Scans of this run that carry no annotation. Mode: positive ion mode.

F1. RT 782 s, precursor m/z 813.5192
(95.085) 1
(184.074) 10
(203.051) 1
(261.232) 1
(317.205) 5
(335.254) 2
(337.271) 1
(351.264) 1
(497.311) 1
(519.292) 17
(520.293) 6
(521.297) 2
(522.303) 1
(535.284) 15
(536.294) 3
(595.477) 1
(811.528) 1
(813.510) 100

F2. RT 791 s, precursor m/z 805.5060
(184.073) 32
(195.145) 3
(313.268) 4
(331.189) 5
(332.181) 3
(333.237) 3
(335.261) 4
(399.155) 3
(400.890) 3
(497.308) 18
(498.321) 4
(549.273) 14
(550.255) 4
(805.504) 100

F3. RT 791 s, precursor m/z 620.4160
(287.949) 4
(289.943) 6
(290.926) 4
(291.937) 4
(331.955) 9
(351.962) 8
(373.964) 3
(393.971) 18
(413.977) 13
(415.974) 11
(455.988) 17
(457.982) 5
(475.996) 15
(477.989) 36
(540.006) 100
(541.009) 8
(558.017) 30
(620.412) 4

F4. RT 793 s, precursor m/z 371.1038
(109.101) 5
(169.035) 10
(225.049) 11
(266.999) 37
(267.999) 6
(268.971) 20
(269.983) 6
(281.054) 11
(283.031) 11
(285.010) 100
(286.009) 26
(287.008) 12
(299.063) 50
(300.063) 16
(303.022) 34
(304.024) 6
(355.069) 7
(368.444) 5

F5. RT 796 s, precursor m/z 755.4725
(148.997) 3
(149.130) 3
(184.072) 46
(185.050) 3
(185.074) 3
(306.281) 3
(307.229) 4
(337.279) 3
(469.280) 3
(491.258) 22
(492.264) 4
(493.272) 4
(505.282) 10
(506.282) 4
(531.411) 4
(629.440) 16
(630.441) 3
(755.470) 100

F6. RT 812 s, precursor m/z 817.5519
(137.136) 5
(184.043) 6
(184.073) 19
(365.104) 7
(520.303) 6
(521.315) 29
(522.309) 10
(537.306) 9
(814.512) 9
(815.551) 8
(817.540) 100

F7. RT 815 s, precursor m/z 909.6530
(95.082) 4
(743.460) 4
(909.649) 100

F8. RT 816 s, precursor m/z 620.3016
(331.953) 7
(351.962) 6
(393.972) 12
(413.976) 8
(415.972) 8
(455.987) 10
(459.216) 6
(460.224) 8
(461.233) 9
(475.993) 11
(477.989) 20
(533.253) 7
(540.006) 61
(558.019) 18
(561.285) 100
(562.289) 38
(563.291) 6
(593.276) 14

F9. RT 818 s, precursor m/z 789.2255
(145.064) 2
(184.071) 54
(229.169) 2
(269.171) 2
(497.310) 4
(561.292) 5
(563.286) 2
(621.306) 100
(622.216) 4
(622.310) 32
(623.306) 8
(722.538) 2
(787.449) 4

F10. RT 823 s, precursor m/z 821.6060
(360.329) 3
(821.595) 100

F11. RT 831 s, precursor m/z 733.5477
(95.083) 2
(121.096) 3
(133.100) 4
(134.982) 5
(136.116) 2
(147.114) 2
(149.131) 2
(161.131) 2
(184.072) 6
(307.221) 3
(335.253) 2
(451.262) 3
(619.462) 6
(620.465) 3
(622.041) 3
(623.424) 5
(624.459) 3
(733.544) 100

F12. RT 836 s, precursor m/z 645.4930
(137.058) 3
(162.138) 2
(182.073) 2
(207.134) 5
(335.180) 22
(337.275) 2
(391.206) 14
(392.220) 4
(517.396) 2
(519.403) 4
(545.406) 2
(643.546) 2
(645.488) 100

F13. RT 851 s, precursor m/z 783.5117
(145.055) 3
(184.037) 4
(184.073) 100
(335.152) 3
(335.263) 5
(344.300) 4
(486.264) 6
(505.275) 13
(506.278) 4
(519.258) 5
(519.298) 8
(520.291) 6
(654.475) 7
(668.445) 4
(783.500) 66

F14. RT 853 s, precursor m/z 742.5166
(184.071) 11
(262.216) 8
(262.253) 100
(263.259) 20
(280.260) 13
(354.190) 12
(355.201) 31
(414.212) 25
(516.477) 21
(517.479) 8
(534.493) 22
(627.462) 16
(628.468) 11
(629.466) 8
(738.537) 15
(739.442) 12
(739.538) 35
(740.526) 11

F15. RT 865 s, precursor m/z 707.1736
(167.058) 2
(223.063) 3
(225.057) 2
(285.013) 4
(287.006) 2
(299.062) 5
(300.061) 2
(301.058) 3
(355.069) 5
(356.070) 4
(357.067) 8
(358.070) 3
(359.030) 3
(361.026) 4
(431.089) 2
(595.479) 2
(597.485) 3
(707.168) 100

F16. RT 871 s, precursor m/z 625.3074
(331.955) 2
(393.972) 4
(413.977) 3
(415.973) 3
(455.988) 3
(475.992) 4
(477.990) 6
(540.006) 15
(541.010) 4
(558.017) 5
(622.029) 100
(623.032) 31

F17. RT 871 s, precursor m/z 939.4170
(337.280) 3
(491.258) 6
(493.282) 3
(521.314) 6
(771.504) 100
(772.434) 5
(772.498) 37
(773.512) 19

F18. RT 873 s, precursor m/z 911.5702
(101.013) 5
(139.096) 5
(381.314) 5
(655.335) 12
(659.368) 7
(660.408) 7
(771.510) 17
(772.528) 11
(911.572) 100

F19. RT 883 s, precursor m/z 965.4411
(519.294) 18
(520.279) 3
(797.391) 8
(797.514) 100
(798.523) 50
(799.436) 3
(799.530) 12

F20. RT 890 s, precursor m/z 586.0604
(125.999) 8
(219.195) 5
(233.193) 4
(238.183) 4
(247.175) 4
(393.982) 6
(413.968) 5
(455.990) 13
(456.986) 5
(475.982) 5
(495.984) 5
(558.020) 100
(559.020) 15
(560.024) 5
(586.055) 21

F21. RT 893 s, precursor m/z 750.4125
(109.098) 2
(121.097) 3
(173.132) 3
(261.224) 3
(313.274) 12
(335.255) 7
(625.430) 2
(635.435) 3
(683.533) 2
(693.338) 4
(709.377) 100
(710.137) 2
(710.310) 3
(710.380) 46
(711.316) 4
(711.379) 46
(712.387) 14
(750.419) 3

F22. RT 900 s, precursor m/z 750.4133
(401.265) 2
(493.279) 3
(494.277) 2
(625.442) 3
(683.524) 4
(693.349) 3
(709.194) 2
(709.378) 100
(710.384) 36
(711.269) 2
(711.378) 56
(712.377) 11
(747.499) 10
(748.502) 10
(750.413) 2

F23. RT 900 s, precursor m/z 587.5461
(135.115) 5
(231.214) 6
(274.935) 5
(557.948) 6
(558.020) 34
(560.035) 5
(587.549) 100

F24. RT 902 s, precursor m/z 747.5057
(148.995) 5
(203.173) 3
(277.185) 6
(285.250) 3
(401.264) 3
(469.277) 6
(519.284) 5
(520.302) 3
(618.483) 3
(619.478) 4
(634.455) 6
(693.352) 3
(709.285) 4
(709.383) 100
(710.376) 28
(745.450) 5
(745.598) 4
(747.498) 45

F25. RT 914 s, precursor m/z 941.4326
(162.909) 5
(491.261) 8
(495.289) 10
(519.299) 7
(773.513) 100
(774.514) 56
(775.516) 16

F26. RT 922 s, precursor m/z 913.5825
(311.265) 4
(313.278) 5
(657.343) 15
(685.549) 3
(742.456) 4
(913.576) 100

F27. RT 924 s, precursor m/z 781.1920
(167.055) 2
(184.073) 100
(185.074) 7
(223.063) 3
(285.008) 4
(299.061) 8
(300.064) 3
(301.063) 5
(355.070) 7
(356.071) 5
(357.068) 7
(358.068) 2
(359.027) 4
(360.031) 3
(361.027) 3
(373.096) 3
(430.100) 2
(781.189) 43

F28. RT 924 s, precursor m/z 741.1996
(149.044) 10
(167.055) 41
(225.043) 23
(239.095) 26
(262.254) 12
(281.053) 14
(299.062) 100
(300.064) 24
(301.057) 11
(304.264) 9
(344.978) 15
(355.070) 14
(359.027) 46
(360.028) 15
(361.031) 9
(415.039) 19
(416.039) 12
(429.089) 8

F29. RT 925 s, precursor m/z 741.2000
(149.045) 18
(167.056) 57
(225.043) 29
(239.096) 40
(262.249) 9
(281.049) 22
(285.009) 11
(299.062) 100
(300.063) 30
(301.063) 18
(304.264) 8
(306.279) 11
(344.978) 20
(355.070) 16
(359.029) 64
(360.029) 20
(361.028) 11
(415.034) 26

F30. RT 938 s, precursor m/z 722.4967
(439.204) 20
(440.209) 7
(495.179) 3
(495.265) 100
(496.270) 35
(497.274) 5
(551.329) 98
(552.333) 34
(553.336) 9
(607.389) 71
(608.392) 26
(609.399) 7
(663.452) 41
(664.457) 19
(665.463) 3
(685.433) 37

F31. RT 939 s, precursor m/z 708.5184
(134.981) 16
(184.076) 10
(439.200) 27
(440.210) 8
(495.191) 7
(495.267) 100
(496.268) 44
(551.330) 90
(552.332) 35
(553.336) 10
(593.458) 15
(594.459) 9
(597.490) 16
(598.502) 7
(607.393) 91
(608.394) 44
(663.458) 37
(664.453) 25

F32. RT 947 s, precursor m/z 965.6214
(190.905) 7
(214.140) 4
(681.352) 5
(687.372) 4
(689.408) 4
(965.617) 100

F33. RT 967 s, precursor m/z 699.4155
(99.080) 6
(125.091) 7
(145.100) 6
(239.246) 7
(275.202) 7
(339.369) 6
(571.470) 8
(587.435) 5
(699.414) 100

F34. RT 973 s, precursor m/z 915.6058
(659.364) 18
(660.352) 5
(855.202) 11
(856.196) 10
(857.207) 11
(858.199) 5
(915.600) 100

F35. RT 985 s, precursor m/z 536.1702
(147.066) 12
(149.047) 17
(167.054) 44
(225.038) 11
(239.096) 34
(281.055) 23
(282.276) 58
(283.032) 11
(283.281) 19
(299.062) 100
(299.304) 21
(300.065) 24
(301.056) 12
(334.799) 9
(344.981) 14
(359.025) 10
(381.800) 11
(415.038) 18

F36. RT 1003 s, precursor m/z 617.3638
(203.143) 11
(219.179) 56
(220.181) 19
(259.166) 11
(267.940) 15
(329.962) 15
(334.120) 11
(341.301) 12
(393.973) 16
(415.992) 11
(455.979) 15
(475.988) 17
(477.990) 33
(540.009) 53
(558.007) 11
(602.046) 11
(615.521) 12
(615.583) 100

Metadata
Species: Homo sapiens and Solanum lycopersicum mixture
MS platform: maXis
Study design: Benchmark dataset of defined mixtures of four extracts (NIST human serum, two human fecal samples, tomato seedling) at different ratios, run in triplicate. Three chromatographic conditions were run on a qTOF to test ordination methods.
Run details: extract: 70/30 methanol/water, SPE Oasis HLB; serum percent: 0; material: mixture of human serum (NIST SRM 1950), human fecal extracts and tomato seedling extract
Study: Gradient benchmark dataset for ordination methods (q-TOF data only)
